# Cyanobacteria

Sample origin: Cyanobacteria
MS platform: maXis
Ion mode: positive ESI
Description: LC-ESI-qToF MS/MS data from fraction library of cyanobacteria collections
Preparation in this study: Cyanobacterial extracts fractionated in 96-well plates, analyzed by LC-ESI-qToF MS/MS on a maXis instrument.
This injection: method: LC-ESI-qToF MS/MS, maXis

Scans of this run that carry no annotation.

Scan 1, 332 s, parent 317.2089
- Major, > 30 %: 317.2065
- Moderate, 10–30 %: 315.2265
- Minor, ≤ 10 %: 165.0261,164.0713,189.0962,312.1298,285.1335,179.1483,215.1207,169.0958

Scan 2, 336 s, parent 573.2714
- Major, > 30 %: 555.2580,321.1711,149.0215,556.2578,469.1833,235.0946,383.1106
- Moderate, 10–30 %: 384.1105,236.0920,573.2687

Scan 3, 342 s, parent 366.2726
- Major, > 30 %: 366.2711,347.2527
- Moderate, 10–30 %: 348.2549,263.2021,148.1196,135.0802,349.2945,328.1322,165.0914,167.0188

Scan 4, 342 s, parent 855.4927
- Major, > 30 %: 855.4852
- Moderate, 10–30 %: 463.2796,549.2240,246.0892,185.0083,449.2493,835.4979,371.1372,435.3040,493.2528

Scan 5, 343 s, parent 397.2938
- Major, > 30 %: 397.2917
- Moderate, 10–30 %: 295.1854,254.1837
- Minor, ≤ 10 %: 379.2805,283.1877,113.0197,211.1348,381.3080,98.0320,253.1716

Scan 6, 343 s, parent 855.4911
- Major, > 30 %: 855.4861
- Moderate, 10–30 %: 307.1520,853.4535,445.2533,609.2784,397.2924,664.4048,345.1558,396.0987,485.2837

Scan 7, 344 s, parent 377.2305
- Major, > 30 %: 377.2282
- Minor, ≤ 10 %: 375.2470,344.1506,375.3150,221.1082,244.1541,326.1523,111.0775,289.1470,361.6739

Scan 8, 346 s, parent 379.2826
- Major, > 30 %: 379.2805
- Moderate, 10–30 %: 377.2244
- Minor, ≤ 10 %: 349.2385,203.0739,337.2036,261.1432,321.1785,175.0745,185.1281,256.1212

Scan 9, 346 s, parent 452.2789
- Major, > 30 %: 452.2727
- Moderate, 10–30 %: 449.2855
- Minor, ≤ 10 %: 257.1191,437.3701,445.2305,259.1593,163.0352,163.1089,179.0710,450.2836

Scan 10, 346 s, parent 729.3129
- Major, > 30 %: 729.3079
- Moderate, 10–30 %: 643.2361,727.2698,379.2811,459.1695
- Minor, ≤ 10 %: 387.2268,397.2814,545.2164,322.1758,379.3142

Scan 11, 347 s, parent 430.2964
- Major, > 30 %: 398.2667
- Moderate, 10–30 %: 137.0592,399.2715,105.0698
- Minor, ≤ 10 %: 203.1795,109.0820,91.0558,410.6525,273.0973,220.1357

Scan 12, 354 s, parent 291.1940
- Major, > 30 %: 291.1909
- Moderate, 10–30 %: 289.1768,273.2147,289.1339,160.1327,289.2052,143.0822,149.0293
- Minor, ≤ 10 %: 250.2057,141.0930

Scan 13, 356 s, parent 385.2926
- Major, > 30 %: 385.2920
- Moderate, 10–30 %: 383.2246,237.1425,135.0791,348.2615,355.1556
- Minor, ≤ 10 %: 120.0830,336.1706,383.6648,111.0448

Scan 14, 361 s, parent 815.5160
- Major, > 30 %: 815.5110
- Moderate, 10–30 %: 813.4319,390.2635,313.2758,379.2751,453.3314,448.2815,211.9886,489.3054,197.1371

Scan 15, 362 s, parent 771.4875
- Major, > 30 %: 771.4849,390.2606,406.2334
- Moderate, 10–30 %: 406.2924,769.4133,401.2727,407.2420,405.2597,401.2224,391.2672

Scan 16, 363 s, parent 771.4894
- Major, > 30 %: 771.4844,390.2589
- Moderate, 10–30 %: 769.4206,401.2267,201.1067,405.2581,406.3003,768.3518
- Minor, ≤ 10 %: 111.0469,208.1373

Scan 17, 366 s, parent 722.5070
- Major, > 30 %: 722.5005,430.2365,353.2668,173.1055,719.4056,419.2065,375.1163,402.2499,526.2088,456.2464

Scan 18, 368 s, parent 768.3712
- Major, > 30 %: 768.3679
- Moderate, 10–30 %: 395.2764,766.5073,480.2426,515.2320,753.3881,766.4505,425.1859,349.1832,394.7411

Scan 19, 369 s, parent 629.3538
- Major, > 30 %: 629.3479
- Moderate, 10–30 %: 159.1178,627.3558,287.1743,610.3472,373.1382,196.1156,626.3737,195.1140,373.1070

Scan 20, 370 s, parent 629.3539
- Major, > 30 %: 629.3504
- Moderate, 10–30 %: 283.1680
- Minor, ≤ 10 %: 303.1620,498.3144,289.1789,307.1883,207.1050,301.1332,450.2512,217.1172

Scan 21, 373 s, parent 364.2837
- Major, > 30 %: 364.2816
- Moderate, 10–30 %: 349.2716,362.1645,362.2389,347.2870,222.1751,348.2818,346.2683,361.2366,265.1827

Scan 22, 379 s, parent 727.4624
- Major, > 30 %: 375.2483,727.4568
- Moderate, 10–30 %: 376.2530,379.2917,723.3889,167.1062,325.2471,725.3980,199.0725,333.1228

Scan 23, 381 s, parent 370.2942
- Major, > 30 %: 227.1257,228.1283
- Moderate, 10–30 %: 165.0902,368.2794,121.0620
- Minor, ≤ 10 %: 351.3216,216.1026,360.1764,368.2211,178.2304

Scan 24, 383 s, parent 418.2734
- Major, > 30 %: 418.2708
- Minor, ≤ 10 %: 239.1240,266.1151,416.2600,157.0583,293.1347,186.1066,290.2043,381.2324,185.0817

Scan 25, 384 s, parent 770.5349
- Major, > 30 %: 375.2499,418.2702
- Moderate, 10–30 %: 376.2530,419.2735

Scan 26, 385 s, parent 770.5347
- Major, > 30 %: 375.2505
- Moderate, 10–30 %: 418.2723,376.2533
- Minor, ≤ 10 %: 419.2744

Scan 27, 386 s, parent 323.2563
- Major, > 30 %: 323.2554,307.2598
- Moderate, 10–30 %: 142.1560,184.1677,182.1529,279.2697,181.1228,184.1335,265.2493,271.2425

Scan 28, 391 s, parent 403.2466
- Major, > 30 %: 331.1877
- Moderate, 10–30 %: 403.2448,332.1925,365.1458,323.2539,152.0624,318.1683
- Minor, ≤ 10 %: 163.0354,323.1580,243.1135

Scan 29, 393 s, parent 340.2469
- Major, > 30 %: 340.2444
- Minor, ≤ 10 %: 338.2101,155.1112,162.0865,194.0862,319.1670,147.1162,295.2406,135.0804,338.2971

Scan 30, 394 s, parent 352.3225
- Major, > 30 %: 333.2989,271.3166,227.1283,151.0983,350.2977,159.0792,350.6578,152.1077,128.0609,169.0753

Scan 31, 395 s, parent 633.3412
- Major, > 30 %: 633.3392
- Moderate, 10–30 %: 289.0673,205.0456
- Minor, ≤ 10 %: 631.3240,631.3814,217.1178,362.1656,361.1572,331.1773,183.0657

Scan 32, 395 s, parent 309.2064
- Major, > 30 %: 309.2050
- Moderate, 10–30 %: 293.1771,275.1667,292.1940,231.0284,291.1932
- Minor, ≤ 10 %: 164.1124,111.0428,307.1909,163.1093

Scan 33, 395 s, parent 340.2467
- Major, > 30 %: 340.2433
- Moderate, 10–30 %: 163.1487
- Minor, ≤ 10 %: 338.2176,303.1490,122.1046,157.1007,234.0361,310.2029,91.0559,301.1453

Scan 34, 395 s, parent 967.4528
- Major, > 30 %: 967.4529
- Minor, ≤ 10 %: 569.2562,418.2789,965.5283,322.1396,539.2377,730.3394,963.5535,165.0597,251.0696

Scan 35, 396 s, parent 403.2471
- Major, > 30 %: 331.1865
- Moderate, 10–30 %: 403.2428,332.1893

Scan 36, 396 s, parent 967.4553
- Major, > 30 %: 967.4507
- Minor, ≤ 10 %: 633.3493,483.2574,293.1242,477.0297,355.2780,219.1714,128.0654,149.0938,963.4822

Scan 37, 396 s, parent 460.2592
- Major, > 30 %: 460.2554
- Minor, ≤ 10 %: 310.1364,205.1221,95.0473,272.1249,447.7002,158.0576,241.1689,411.0404,254.1190

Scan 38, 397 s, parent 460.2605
- Major, > 30 %: 460.2583
- Minor, ≤ 10 %: 403.2416,421.2069,458.2758,327.9492,447.6879,203.1005,288.1434,296.0212,375.1598

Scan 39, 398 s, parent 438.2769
- Major, > 30 %: 406.2492,407.2528,438.2758,183.0560,408.2478
- Moderate, 10–30 %: 185.0547,182.0727,184.0700,309.1293,129.0684

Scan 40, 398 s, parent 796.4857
- Major, > 30 %: 796.4832
- Minor, ≤ 10 %: 462.2560,460.2549,234.1093,793.4301,355.2788,464.2152,669.3775,124.0788,318.1193

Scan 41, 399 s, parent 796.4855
- Major, > 30 %: 796.4814
- Minor, ≤ 10 %: 670.3916,461.2569,462.2590,460.2621,201.1084,239.0980,463.2569,172.9954,669.3723

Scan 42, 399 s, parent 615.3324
- Major, > 30 %: 615.3271
- Moderate, 10–30 %: 342.1448,613.3647,148.0520,459.2537,231.1100,594.3483,190.0614,270.3156,243.0627

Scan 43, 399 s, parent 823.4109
- Major, > 30 %: 823.4073
- Minor, ≤ 10 %: 623.2766,527.3108,821.4388,197.0980,501.2157,165.0821,257.0846,370.2451,809.3920

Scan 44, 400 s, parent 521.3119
- Major, > 30 %: 521.3078
- Moderate, 10–30 %: 519.3179,149.0587
- Minor, ≤ 10 %: 517.3219,379.1949,245.1102,189.0151,484.2467,169.1013,417.2171

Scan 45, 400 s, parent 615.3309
- Major, > 30 %: 615.3254
- Moderate, 10–30 %: 613.3434,343.1514
- Minor, ≤ 10 %: 342.1433,243.0635,529.2527,244.0661,373.1937,174.0884,295.1708

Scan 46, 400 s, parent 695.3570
- Major, > 30 %: 695.3512
- Moderate, 10–30 %: 693.3678,693.4829,355.2823,375.2414,463.2495,597.3690
- Minor, ≤ 10 %: 208.1400,644.3699,314.1888

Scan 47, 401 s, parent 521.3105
- Major, > 30 %: 521.3052
- Moderate, 10–30 %: 518.3660,519.2672
- Minor, ≤ 10 %: 121.0619,480.4777,506.1281,187.0769,345.1666,449.2503,129.0830

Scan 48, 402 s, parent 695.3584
- Major, > 30 %: 695.3529
- Minor, ≤ 10 %: 693.3859,355.2773,315.2286,693.2736,679.3127,123.0431,149.0956,375.2472,692.4248

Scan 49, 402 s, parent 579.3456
- Major, > 30 %: 579.3484
- Moderate, 10–30 %: 327.1917,155.0865,337.1744,335.2037,225.1006,563.3344
- Minor, ≤ 10 %: 189.0694,334.1624,143.0882

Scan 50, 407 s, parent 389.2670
- Major, > 30 %: 389.2637
- Moderate, 10–30 %: 319.1660
- Minor, ≤ 10 %: 261.1995,351.2133,345.2151,159.1227,324.3615,331.1564,387.2951,115.0528

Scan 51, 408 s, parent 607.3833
- Major, > 30 %: 607.3794
- Moderate, 10–30 %: 362.1706,434.2752,423.2838
- Minor, ≤ 10 %: 433.2524,271.1682,356.2854,604.3559,363.1729,349.1954

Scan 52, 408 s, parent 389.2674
- Major, > 30 %: 389.2640
- Moderate, 10–30 %: 261.2047
- Minor, ≤ 10 %: 313.1447,221.1730,372.2817,374.2922,320.1830,157.9649,315.2251,290.1871

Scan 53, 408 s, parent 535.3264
- Major, > 30 %: 535.3232
- Moderate, 10–30 %: 532.3539,533.3663,533.3104,239.0867,158.9620,450.2469
- Minor, ≤ 10 %: 401.2530,165.1260,182.0774

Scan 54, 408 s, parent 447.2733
- Major, > 30 %: 447.2681
- Moderate, 10–30 %: 444.3477,335.1459,279.1784,444.3160,111.0826,445.2521
- Minor, ≤ 10 %: 242.0410,321.3217,123.0807

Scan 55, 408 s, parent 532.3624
- Major, > 30 %: 532.3571
- Moderate, 10–30 %: 530.3657,333.1703,137.0600,257.1737,522.2311,127.0403,343.1509,524.7585,97.0288

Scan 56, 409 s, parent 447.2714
- Major, > 30 %: 447.2698
- Moderate, 10–30 %: 445.2474
- Minor, ≤ 10 %: 445.3438,309.1698,149.1317,279.1786,419.2117,173.0583,445.2926,320.1637

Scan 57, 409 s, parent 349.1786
- Major, > 30 %: 151.0956,333.2792,349.1807
- Moderate, 10–30 %: 334.2972,332.2942,315.2640,347.1923,181.1872,233.0659,226.1740

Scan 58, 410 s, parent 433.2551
- Major, > 30 %: 433.2568
- Moderate, 10–30 %: 415.2398,431.2645
- Minor, ≤ 10 %: 325.6931,325.2747,430.3995,346.2110,148.0884,153.1494,136.0353

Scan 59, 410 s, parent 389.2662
- Major, > 30 %: 389.2654
- Moderate, 10–30 %: 302.2081,262.1750,261.2052
- Minor, ≤ 10 %: 309.2032,372.2868,250.1780,373.2934,303.2118,311.2575

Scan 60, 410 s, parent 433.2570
- Major, > 30 %: 433.2541
- Minor, ≤ 10 %: 317.1669,377.2772,365.6944,221.1355,177.1618,117.0728,373.1617,144.0665,288.0556
